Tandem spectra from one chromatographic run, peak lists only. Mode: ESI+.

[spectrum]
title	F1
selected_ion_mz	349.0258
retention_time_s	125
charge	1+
m/z | Abundance
:--- | :---
349.026 | 100
289.058 | 29
321.026 | 29
280.004 | 22
303.036 | 21
306.007 | 13
282.020 | 8
198.034 | 7
305.016 | 7
279.037 | 6
281.054 | 5
277.057 | 5
263.044 | 5
316.045 | 5
323.048 | 5
277.023 | 4
261.028 | 4
146.087 | 3

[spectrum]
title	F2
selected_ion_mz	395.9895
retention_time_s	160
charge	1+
m/z | Abundance
:--- | :---
289.009 | 100
333.988 | 49
320.999 | 14
307.019 | 12
300.001 | 4

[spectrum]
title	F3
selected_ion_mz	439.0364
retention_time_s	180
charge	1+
m/z | Abundance
:--- | :---
439.035 | 100
421.025 | 59
190.032 | 21
369.048 | 16
351.039 | 8
268.021 | 3
303.036 | 2

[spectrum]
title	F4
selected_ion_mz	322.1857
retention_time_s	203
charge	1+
m/z | Abundance
:--- | :---
157.049 | 100
322.182 | 81
203.090 | 11
218.445 | 6
89.456 | 5
95.821 | 5

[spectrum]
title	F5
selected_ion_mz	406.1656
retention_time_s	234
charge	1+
m/z | Abundance
:--- | :---
406.165 | 100
305.117 | 24
344.165 | 11
317.679 | 2
220.011 | 2
187.851 | 2

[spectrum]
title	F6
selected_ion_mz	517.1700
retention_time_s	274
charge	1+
m/z | Abundance
:--- | :---
473.175 | 100
263.013 | 38
437.198 | 15
319.076 | 15
250.005 | 8
320.083 | 7
277.028 | 7
285.114 | 6

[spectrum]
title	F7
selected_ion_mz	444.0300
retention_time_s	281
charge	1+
m/z | Abundance
:--- | :---
280.969 | 100
266.000 | 36
324.012 | 24
426.022 | 23
444.032 | 17
263.013 | 13
248.998 | 9
271.008 | 7
190.032 | 6
264.993 | 5
297.001 | 5
274.004 | 5
306.986 | 4
290.024 | 4
178.032 | 4

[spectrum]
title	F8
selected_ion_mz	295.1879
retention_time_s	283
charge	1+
m/z | Abundance
:--- | :---
295.187 | 100
149.023 | 18
252.003 | 3
168.983 | 2
276.066 | 2
90.977 | 2
167.210 | 2

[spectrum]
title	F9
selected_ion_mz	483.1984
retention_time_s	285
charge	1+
m/z | Abundance
:--- | :---
483.198 | 100
128.053 | 52
312.162 | 31
146.027 | 30
172.043 | 10
338.178 | 9
350.180 | 8
243.149 | 7
94.065 | 6
127.126 | 6
378.762 | 6
474.122 | 5
168.022 | 5
198.056 | 5
175.808 | 5

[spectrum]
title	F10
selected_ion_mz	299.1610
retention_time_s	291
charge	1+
m/z | Abundance
:--- | :---
282.278 | 100
299.159 | 91
95.086 | 6
81.070 | 4
97.986 | 4

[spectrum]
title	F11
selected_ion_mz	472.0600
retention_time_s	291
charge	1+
m/z | Abundance
:--- | :---
472.064 | 100
352.043 | 55
335.016 | 36
319.039 | 27
353.027 | 13
302.036 | 12
250.006 | 10
263.013 | 10
454.052 | 8
301.029 | 6
236.998 | 5
204.102 | 5
289.029 | 4
251.013 | 4
288.021 | 3
121.028 | 3

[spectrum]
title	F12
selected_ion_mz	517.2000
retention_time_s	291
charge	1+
m/z | Abundance
:--- | :---
499.191 | 100
403.096 | 41
463.214 | 23
473.175 | 15
367.121 | 14
517.200 | 10
250.006 | 9
263.014 | 7

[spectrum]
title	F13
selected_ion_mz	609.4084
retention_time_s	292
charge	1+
m/z | Abundance
:--- | :---
424.193 | 100
190.032 | 20
272.177 | 11
474.207 | 11
201.090 | 7
137.005 | 5
288.194 | 4

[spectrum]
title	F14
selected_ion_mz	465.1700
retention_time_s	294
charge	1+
m/z | Abundance
:--- | :---
465.165 | 100
405.149 | 31
403.170 | 28
447.202 | 13
429.182 | 8
250.004 | 6
429.136 | 2
263.013 | 2
292.097 | 2
251.010 | 2
236.995 | 2
184.797 | 2
101.927 | 1

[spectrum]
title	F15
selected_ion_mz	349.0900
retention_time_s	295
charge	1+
m/z | Abundance
:--- | :---
349.087 | 100
263.013 | 31
251.014 | 14
99.080 | 5
216.045 | 3
262.985 | 1

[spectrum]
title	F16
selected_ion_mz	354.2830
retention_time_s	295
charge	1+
m/z | Abundance
:--- | :---
103.075 | 100
87.044 | 7
86.981 | 5

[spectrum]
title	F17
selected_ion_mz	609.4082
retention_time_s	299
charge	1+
m/z | Abundance
:--- | :---
424.193 | 100
190.032 | 20
272.176 | 11
201.090 | 9
288.195 | 4
120.044 | 4

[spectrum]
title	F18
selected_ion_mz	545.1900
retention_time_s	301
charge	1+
m/z | Abundance
:--- | :---
501.206 | 100
263.013 | 30
347.108 | 14
465.230 | 13
250.005 | 9
480.975 | 5
348.115 | 4

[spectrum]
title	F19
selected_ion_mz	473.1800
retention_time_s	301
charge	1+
m/z | Abundance
:--- | :---
473.175 | 100
437.198 | 18
263.013 | 14
319.076 | 14
367.120 | 6
250.005 | 6
276.021 | 4
402.089 | 3
255.068 | 3
248.997 | 2
283.099 | 2
277.028 | 2
359.035 | 2
285.114 | 2
236.998 | 2
320.084 | 2
284.107 | 1
395.188 | 1

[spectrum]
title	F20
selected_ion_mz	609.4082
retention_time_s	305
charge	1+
m/z | Abundance
:--- | :---
424.193 | 100
190.032 | 20
272.176 | 11
201.091 | 9
137.005 | 5
288.195 | 5

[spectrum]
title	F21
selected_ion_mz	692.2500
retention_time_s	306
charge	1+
m/z | Abundance
:--- | :---
660.220 | 100
205.043 | 62
188.070 | 38
692.244 | 34
642.209 | 34
360.082 | 27
350.178 | 27
112.021 | 26
146.060 | 26
249.058 | 24
674.226 | 24
231.059 | 20
190.031 | 17
259.054 | 10
378.087 | 9
392.106 | 8
174.054 | 8
241.042 | 8

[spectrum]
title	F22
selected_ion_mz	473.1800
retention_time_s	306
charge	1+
m/z | Abundance
:--- | :---
473.177 | 100
437.198 | 16
263.013 | 13
319.075 | 11
250.005 | 6
276.023 | 6
367.120 | 6
248.998 | 4
255.068 | 3
402.089 | 3
455.113 | 2
320.084 | 2
250.995 | 1
143.086 | 1
236.998 | 1
277.029 | 1
283.099 | 1
359.034 | 1

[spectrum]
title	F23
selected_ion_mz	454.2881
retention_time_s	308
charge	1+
m/z | Abundance
:--- | :---
313.273 | 100
187.107 | 25
173.092 | 17
282.278 | 8
95.086 | 5

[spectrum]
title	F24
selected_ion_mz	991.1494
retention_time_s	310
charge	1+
m/z | Abundance
:--- | :---
605.161 | 100
343.004 | 41
522.124 | 31
561.173 | 29
438.030 | 28
324.994 | 16
313.978 | 13
452.004 | 9
311.960 | 8
420.023 | 5
217.992 | 5

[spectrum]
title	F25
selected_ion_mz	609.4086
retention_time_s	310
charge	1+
m/z | Abundance
:--- | :---
424.193 | 100
190.032 | 19
272.177 | 11
201.091 | 7
137.005 | 4
120.044 | 4

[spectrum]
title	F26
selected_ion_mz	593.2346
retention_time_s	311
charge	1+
m/z | Abundance
:--- | :---
189.069 | 100
146.027 | 83
309.089 | 37
208.042 | 35
176.070 | 27
121.028 | 26
174.055 | 14
134.027 | 13
172.042 | 11
88.039 | 11
146.059 | 6
165.999 | 6
192.065 | 6
128.053 | 5
144.047 | 5
206.027 | 5

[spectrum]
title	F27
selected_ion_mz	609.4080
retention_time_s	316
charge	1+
m/z | Abundance
:--- | :---
424.193 | 100
190.032 | 22
272.177 | 12
201.091 | 9
137.005 | 5
288.195 | 4
305.156 | 4
120.044 | 4

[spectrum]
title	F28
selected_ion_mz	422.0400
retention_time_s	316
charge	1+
m/z | Abundance
:--- | :---
422.035 | 100
404.025 | 64
376.030 | 17
256.993 | 9

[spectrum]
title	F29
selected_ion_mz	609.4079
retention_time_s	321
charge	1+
m/z | Abundance
:--- | :---
424.193 | 100
190.032 | 21
272.176 | 12
201.091 | 9
137.005 | 5
288.195 | 4
305.156 | 4

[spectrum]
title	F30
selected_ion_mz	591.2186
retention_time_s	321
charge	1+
m/z | Abundance
:--- | :---
189.069 | 100
146.027 | 69
309.089 | 33
208.042 | 27
176.070 | 26
174.055 | 13
172.042 | 12
134.027 | 10
121.028 | 9
146.059 | 5
89.060 | 5
144.048 | 5
128.053 | 4

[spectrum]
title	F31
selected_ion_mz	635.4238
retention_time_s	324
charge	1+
m/z | Abundance
:--- | :---
424.193 | 100
190.032 | 20
272.177 | 10
201.091 | 8
137.005 | 4
120.044 | 4

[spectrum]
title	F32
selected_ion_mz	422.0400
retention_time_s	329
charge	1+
m/z | Abundance
:--- | :---
422.036 | 100
404.025 | 23
376.030 | 12
256.993 | 6
341.062 | 1

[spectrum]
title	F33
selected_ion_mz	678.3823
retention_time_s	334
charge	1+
m/z | Abundance
:--- | :---
290.211 | 100
305.156 | 56
281.156 | 40
273.184 | 38
266.134 | 33
138.055 | 32
205.043 | 16
121.028 | 6
259.983 | 5
612.039 | 5
322.184 | 5
288.200 | 5
497.473 | 5
254.172 | 4
144.006 | 4
185.906 | 4
251.842 | 4

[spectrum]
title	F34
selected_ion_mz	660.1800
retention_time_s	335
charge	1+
m/z | Abundance
:--- | :---
424.007 | 100
304.969 | 42
425.015 | 29
660.184 | 5

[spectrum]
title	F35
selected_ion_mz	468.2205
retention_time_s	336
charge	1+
m/z | Abundance
:--- | :---
338.120 | 100
356.131 | 25
450.217 | 11
298.052 | 10
310.089 | 9
256.011 | 8
355.125 | 7
255.008 | 5
223.983 | 5
137.005 | 5
190.032 | 4

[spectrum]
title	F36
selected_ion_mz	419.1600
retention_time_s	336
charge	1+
m/z | Abundance
:--- | :---
419.164 | 100
401.154 | 15
263.014 | 5
250.006 | 5
289.007 | 3
277.029 | 2
333.987 | 1
81.070 | 1
257.083 | 1
303.044 | 1
95.085 | 1

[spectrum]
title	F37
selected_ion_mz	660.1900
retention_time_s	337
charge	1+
m/z | Abundance
:--- | :---
424.007 | 100
304.969 | 49
425.015 | 32
289.008 | 15
333.987 | 13
390.047 | 5
660.182 | 5

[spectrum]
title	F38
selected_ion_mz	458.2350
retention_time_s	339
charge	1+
m/z | Abundance
:--- | :---
190.032 | 100
426.209 | 69
320.258 | 9
273.183 | 6
290.247 | 5

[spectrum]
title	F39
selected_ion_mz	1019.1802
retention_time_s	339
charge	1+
m/z | Abundance
:--- | :---
633.192 | 100
343.005 | 62
550.155 | 54
466.065 | 40
589.200 | 32
313.978 | 19
324.994 | 17
480.040 | 9
311.964 | 7
506.168 | 5
301.010 | 5
217.993 | 5
656.771 | 5
339.006 | 5
80.974 | 4

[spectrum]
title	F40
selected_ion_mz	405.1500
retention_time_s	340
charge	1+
m/z | Abundance
:--- | :---
405.149 | 100
289.029 | 35
263.013 | 25
155.085 | 13
250.005 | 8
274.005 | 8
350.037 | 5
363.044 | 5
373.087 | 3
236.998 | 3
153.070 | 2
376.054 | 1
277.029 | 1
387.139 | 1

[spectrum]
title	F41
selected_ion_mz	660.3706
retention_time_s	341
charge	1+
m/z | Abundance
:--- | :---
424.193 | 100
190.032 | 25
396.163 | 17
424.007 | 15
452.225 | 13
272.177 | 10
137.005 | 8
333.990 | 6
304.969 | 6
289.009 | 5
425.017 | 5
120.044 | 5
201.091 | 5

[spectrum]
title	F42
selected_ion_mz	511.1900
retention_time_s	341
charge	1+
m/z | Abundance
:--- | :---
511.191 | 100
251.013 | 34
135.044 | 9
177.091 | 9
332.998 | 7
255.136 | 6
190.032 | 5
155.836 | 5
182.041 | 5

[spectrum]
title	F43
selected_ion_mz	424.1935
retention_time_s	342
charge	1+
m/z | Abundance
:--- | :---
424.194 | 100
190.032 | 36
201.091 | 18
406.022 | 15
272.176 | 15
137.005 | 11
288.195 | 8
378.028 | 8
120.044 | 6
390.205 | 6
305.155 | 5
258.990 | 4
203.093 | 2

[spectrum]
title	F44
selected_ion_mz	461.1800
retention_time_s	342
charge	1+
m/z | Abundance
:--- | :---
251.013 | 100
461.175 | 66
211.169 | 28
125.096 | 18
97.101 | 8

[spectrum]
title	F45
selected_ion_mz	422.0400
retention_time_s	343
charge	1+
m/z | Abundance
:--- | :---
422.036 | 100
404.025 | 24
376.030 | 13
256.993 | 4
89.060 | 2

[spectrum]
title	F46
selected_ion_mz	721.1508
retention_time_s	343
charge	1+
m/z | Abundance
:--- | :---
477.005 | 100
458.994 | 56
143.085 | 18
430.997 | 10
440.984 | 8
285.964 | 6
353.041 | 5

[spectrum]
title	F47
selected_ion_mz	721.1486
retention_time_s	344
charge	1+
m/z | Abundance
:--- | :---
477.005 | 100
458.994 | 52
143.085 | 16
430.996 | 10
353.041 | 9
285.965 | 7
440.982 | 7
412.990 | 5

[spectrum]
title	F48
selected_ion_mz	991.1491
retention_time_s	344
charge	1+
m/z | Abundance
:--- | :---
605.162 | 100
343.005 | 81
522.123 | 62
438.030 | 50
561.173 | 40
311.961 | 18
313.979 | 17
324.993 | 16
452.009 | 14
420.019 | 11
606.162 | 5
502.099 | 5
301.011 | 5
286.001 | 4
499.155 | 4
604.166 | 4
520.110 | 4
605.065 | 4

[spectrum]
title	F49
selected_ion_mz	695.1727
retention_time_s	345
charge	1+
m/z | Abundance
:--- | :---
458.994 | 100
440.983 | 14
389.008 | 9
285.965 | 6

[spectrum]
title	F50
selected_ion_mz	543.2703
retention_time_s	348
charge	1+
m/z | Abundance
:--- | :---
175.086 | 100
221.074 | 78
190.032 | 76
187.086 | 8

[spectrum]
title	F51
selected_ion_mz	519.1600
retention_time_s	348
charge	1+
m/z | Abundance
:--- | :---
280.970 | 100
251.013 | 15
459.193 | 14
459.998 | 7

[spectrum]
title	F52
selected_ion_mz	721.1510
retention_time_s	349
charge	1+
m/z | Abundance
:--- | :---
458.994 | 100
477.006 | 67
430.998 | 67
143.085 | 21
456.998 | 15
412.988 | 9
461.011 | 9
440.984 | 4

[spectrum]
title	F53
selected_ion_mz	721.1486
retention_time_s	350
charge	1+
m/z | Abundance
:--- | :---
458.994 | 100
477.005 | 59
430.999 | 58
143.085 | 18
412.988 | 15
456.998 | 8
461.008 | 7

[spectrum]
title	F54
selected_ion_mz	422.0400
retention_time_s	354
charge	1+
m/z | Abundance
:--- | :---
422.036 | 100
404.026 | 20
376.030 | 10
256.993 | 6

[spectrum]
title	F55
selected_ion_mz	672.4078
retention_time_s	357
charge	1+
m/z | Abundance
:--- | :---
453.372 | 100
672.407 | 67
630.398 | 53
436.229 | 11
190.032 | 10
178.033 | 9
137.005 | 8
518.271 | 7
371.293 | 4
366.152 | 4

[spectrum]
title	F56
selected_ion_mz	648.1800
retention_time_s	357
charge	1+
m/z | Abundance
:--- | :---
648.184 | 100
412.006 | 24
612.208 | 16
494.082 | 9
438.023 | 8
594.197 | 6
542.128 | 5
378.046 | 4
430.077 | 3
425.013 | 3
630.175 | 3
167.106 | 2
255.232 | 2
424.009 | 2
97.028 | 1

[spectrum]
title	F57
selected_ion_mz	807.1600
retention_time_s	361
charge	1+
m/z | Abundance
:--- | :---
599.016 | 100
600.023 | 27
563.038 | 11
565.054 | 9
479.978 | 9
807.153 | 6

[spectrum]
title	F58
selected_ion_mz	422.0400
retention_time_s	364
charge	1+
m/z | Abundance
:--- | :---
422.036 | 100
404.025 | 21
376.031 | 11
254.210 | 6
256.993 | 4
404.175 | 1

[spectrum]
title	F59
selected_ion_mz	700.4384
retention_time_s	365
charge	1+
m/z | Abundance
:--- | :---
481.403 | 100
700.438 | 64
658.428 | 41
436.228 | 14
178.032 | 12
190.032 | 10
355.070 | 10
299.062 | 9
399.326 | 4
91.057 | 4
394.219 | 4
481.469 | 4

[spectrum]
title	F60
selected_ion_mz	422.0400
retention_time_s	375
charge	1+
m/z | Abundance
:--- | :---
422.036 | 100
404.025 | 22
376.030 | 11
256.993 | 5

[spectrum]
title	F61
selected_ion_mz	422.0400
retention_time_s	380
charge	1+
m/z | Abundance
:--- | :---
422.035 | 100
404.025 | 25
376.030 | 13
256.993 | 5

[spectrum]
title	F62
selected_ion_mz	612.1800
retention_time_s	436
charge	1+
m/z | Abundance
:--- | :---
357.068 | 100
91.057 | 85
355.069 | 59
285.009 | 39
287.007 | 38
239.094 | 36
356.070 | 36
299.061 | 31
301.058 | 29
167.055 | 28
241.092 | 18
286.008 | 17
300.062 | 16
420.994 | 15
375.079 | 14
149.045 | 13
221.085 | 12
240.096 | 12

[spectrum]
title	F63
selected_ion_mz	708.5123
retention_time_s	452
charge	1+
m/z | Abundance
:--- | :---
495.266 | 100
439.204 | 56
607.390 | 47
551.329 | 42
383.141 | 40
663.452 | 31
327.077 | 12
495.197 | 5

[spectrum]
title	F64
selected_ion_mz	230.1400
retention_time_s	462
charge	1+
m/z | Abundance
:--- | :---
230.141 | 100
148.087 | 23
189.114 | 10
172.087 | 5
213.114 | 5
188.118 | 3
190.122 | 2
107.060 | 2
124.087 | 2
171.091 | 1
147.092 | 1

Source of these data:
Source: Pseudomonas
MS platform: Q Exactive
Study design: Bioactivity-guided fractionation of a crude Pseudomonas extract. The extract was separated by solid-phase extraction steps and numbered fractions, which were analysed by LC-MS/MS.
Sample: fraction: 17
Project: Fractions Pseudomonas
Tags: Bioactivity guided fractionation
